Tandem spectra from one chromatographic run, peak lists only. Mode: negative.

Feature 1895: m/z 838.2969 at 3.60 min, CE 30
vs over 50%:
112.9854
s 15 to 50%:
180.9728
m 4 to 15%:
100.0153 / 225.9465 / 406.8137 / 325.0986 / 609.6223 / 290.0078 / 492.8816 / 188.9171 / 102.0275 / 92.9940

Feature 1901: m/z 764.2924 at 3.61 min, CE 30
vs over 50%:
174.9559
m 4 to 15%:
146.9613 / 242.9444 / 355.2840 / 335.1623 / 77.8745 / 106.0498 / 179.8360

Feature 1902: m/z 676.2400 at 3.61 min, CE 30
vs over 50%:
562.2459
s 15 to 50%:
325.9959 / 112.9853 / 298.0019
m 4 to 15%:
236.9473 / 411.2046 / 173.9519 / 452.7199 / 349.1060 / 449.5504

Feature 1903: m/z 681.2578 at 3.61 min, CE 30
vs over 50%:
409.3071
s 15 to 50%:
148.8289 / 148.8363 / 499.2764
m 4 to 15%:
148.8178 / 148.8234 / 148.8423 / 148.8475 / 148.8533 / 477.2934 / 148.8063 / 148.8590 / 153.8062 / 283.7867 / 325.7991 / 388.8701 / 112.9310 / 78.9668

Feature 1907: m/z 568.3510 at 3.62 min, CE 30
vs over 50%:
283.2548 / 282.2519 / 281.2485
s 15 to 50%:
508.3308
m 4 to 15%:
224.0695 / 225.0729 / 507.3279
w up to 4%:
506.3263 / 242.0795 / 226.0735 / 152.9954 / 244.0846 / 168.0427

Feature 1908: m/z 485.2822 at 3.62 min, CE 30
vs over 50%:
485.2823
w up to 4%:
173.4906

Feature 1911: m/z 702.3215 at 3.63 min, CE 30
vs over 50%:
112.9854
m 4 to 15%:
281.2484
w up to 4%:
180.9725

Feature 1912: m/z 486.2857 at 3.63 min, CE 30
vs over 50%:
486.2858
w up to 4%:
457.3177 / 211.0664 / 406.7523 / 434.9992 / 101.9171 / 384.0898 / 155.9551

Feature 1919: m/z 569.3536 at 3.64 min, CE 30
vs over 50%:
282.2518 / 283.2544 / 284.2574
s 15 to 50%:
281.2486 / 148.8309 / 509.3333 / 148.8402 / 148.8488 / 148.8218
m 4 to 15%:
148.8569 / 148.8134 / 263.2400 / 158.9756 / 187.1113 / 95.0675 / 148.8649

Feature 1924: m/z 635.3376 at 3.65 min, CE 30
vs over 50%:
112.9854
m 4 to 15%:
113.9887
w up to 4%:
463.2748 / 507.3315 / 487.5756 / 372.7433 / 110.9358 / 207.1958 / 573.6735 / 132.8450 / 163.1097

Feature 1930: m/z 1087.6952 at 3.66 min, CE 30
vs over 50%:
281.2484 / 506.3244
m 4 to 15%:
764.0490 / 407.0076 / 638.0058 / 781.1188 / 361.9288

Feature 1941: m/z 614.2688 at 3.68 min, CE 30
vs over 50%:
281.2485 / 478.2936
m 4 to 15%:
410.3097 / 196.0380
w up to 4%:
112.9854

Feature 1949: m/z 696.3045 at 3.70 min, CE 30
vs over 50%:
174.9558
s 15 to 50%:
146.9611
m 4 to 15%:
490.4146 / 573.9786 / 178.9432 / 488.1737 / 312.0963 / 635.6230 / 336.1166 / 78.0726 / 196.8928

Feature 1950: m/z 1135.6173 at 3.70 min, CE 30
vs over 50%:
281.2479 / 478.2935
s 15 to 50%:
116.9094 / 434.8012 / 134.9535 / 105.9515 / 461.3195 / 90.0063 / 846.1593 / 152.1367 / 143.1455 / 137.0034

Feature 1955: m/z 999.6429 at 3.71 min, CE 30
vs over 50%:
281.2484
s 15 to 50%:
478.2926
m 4 to 15%:
409.3074 / 196.0379
w up to 4%:
902.4833 / 363.0079 / 696.9338 / 918.9832 / 639.2549 / 274.0715 / 100.0396

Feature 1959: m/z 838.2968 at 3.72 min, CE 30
vs over 50%:
112.9854
s 15 to 50%:
180.9726
m 4 to 15%:
248.9599 / 167.0970 / 243.9133

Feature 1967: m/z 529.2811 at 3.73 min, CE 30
vs over 50%:
148.8296 / 148.8368 / 148.8424 / 148.8240 / 148.8183
s 15 to 50%:
148.8123 / 409.3059 / 213.9558 / 406.4388

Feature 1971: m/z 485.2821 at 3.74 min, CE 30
vs over 50%:
485.2823
w up to 4%:
173.4887 / 336.9331

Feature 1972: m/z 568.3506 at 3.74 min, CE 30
vs over 50%:
282.2518 / 283.2549 / 281.2484
s 15 to 50%:
508.3311
m 4 to 15%:
224.0690 / 507.3291
w up to 4%:
225.0724 / 226.0738 / 506.3278 / 242.0793

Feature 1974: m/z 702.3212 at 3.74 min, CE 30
vs over 50%:
112.9854
w up to 4%:
506.3226 / 180.9727 / 281.2479 / 367.4209

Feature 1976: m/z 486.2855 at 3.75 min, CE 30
vs over 50%:
486.2856
w up to 4%:
462.9959 / 136.1221 / 244.2424 / 406.9227 / 438.3586 / 80.0206 / 311.9593 / 148.1094

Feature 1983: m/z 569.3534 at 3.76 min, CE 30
vs over 50%:
282.2515 / 284.2583 / 148.8335 / 283.2552
s 15 to 50%:
281.2487 / 509.3355 / 148.8501 / 148.8248 / 148.8419 / 148.8169 / 148.8581 / 148.8088
m 4 to 15%:
148.8812 / 270.2954 / 517.5970 / 428.8811 / 148.8654 / 118.0383 / 280.2379

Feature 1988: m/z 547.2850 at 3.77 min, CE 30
vs over 50%:
282.2518
s 15 to 50%:
281.2484 / 479.2967
m 4 to 15%:
196.0378
w up to 4%:
411.3136 / 173.0708 / 284.8834 / 303.9017 / 232.7605 / 539.7302

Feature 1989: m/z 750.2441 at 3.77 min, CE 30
vs over 50%:
478.2937 / 281.2488
s 15 to 50%:
112.9851
m 4 to 15%:
196.0377 / 500.2748 / 634.3393 / 110.0626 / 384.9026 / 140.8628 / 288.9428 / 546.2767 / 212.2057

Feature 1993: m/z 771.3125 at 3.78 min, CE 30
vs over 50%:
112.9854
m 4 to 15%:
408.2340 / 180.9733 / 530.4310 / 384.9037 / 721.6528 / 202.0477 / 179.1610

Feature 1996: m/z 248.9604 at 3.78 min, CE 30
vs over 50%:
112.9853
s 15 to 50%:
173.4890
m 4 to 15%:
207.5019 / 81.3577 / 202.0075 / 80.3974

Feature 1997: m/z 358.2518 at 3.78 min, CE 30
vs over 50%:
217.8361 / 200.7634 / 324.0533 / 141.8271 / 112.0657 / 180.2261 / 146.9445 / 154.0622

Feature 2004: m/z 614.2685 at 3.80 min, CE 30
vs over 50%:
281.2485 / 478.2935
m 4 to 15%:
410.3093 / 196.0379
w up to 4%:
112.9851 / 214.0487

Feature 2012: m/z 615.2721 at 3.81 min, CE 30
vs over 50%:
282.2520 / 479.2973
s 15 to 50%:
281.2480
m 4 to 15%:
401.9102 / 411.3159 / 196.0379 / 516.5815 / 550.8289 / 448.3050 / 315.2106 / 314.8064 / 305.9357 / 90.0146 / 154.0294 / 430.4764 / 159.0044 / 149.9828 / 98.1018 / 79.8955

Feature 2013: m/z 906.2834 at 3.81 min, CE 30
vs over 50%:
112.9854
s 15 to 50%:
180.9729 / 248.9613
m 4 to 15%:
167.8515 / 419.4964 / 274.7458 / 337.2907 / 201.0582 / 105.1209

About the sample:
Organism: Helicoverpa armigera
Acquired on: Thermo Fusion Tribrid Orbitrap
Sample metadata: material: whole larvae; method: negative mode; treatment: artificial diet (control); time: early response (0.5-6 h); medium: artificial diet; sample source: Early
Dataset: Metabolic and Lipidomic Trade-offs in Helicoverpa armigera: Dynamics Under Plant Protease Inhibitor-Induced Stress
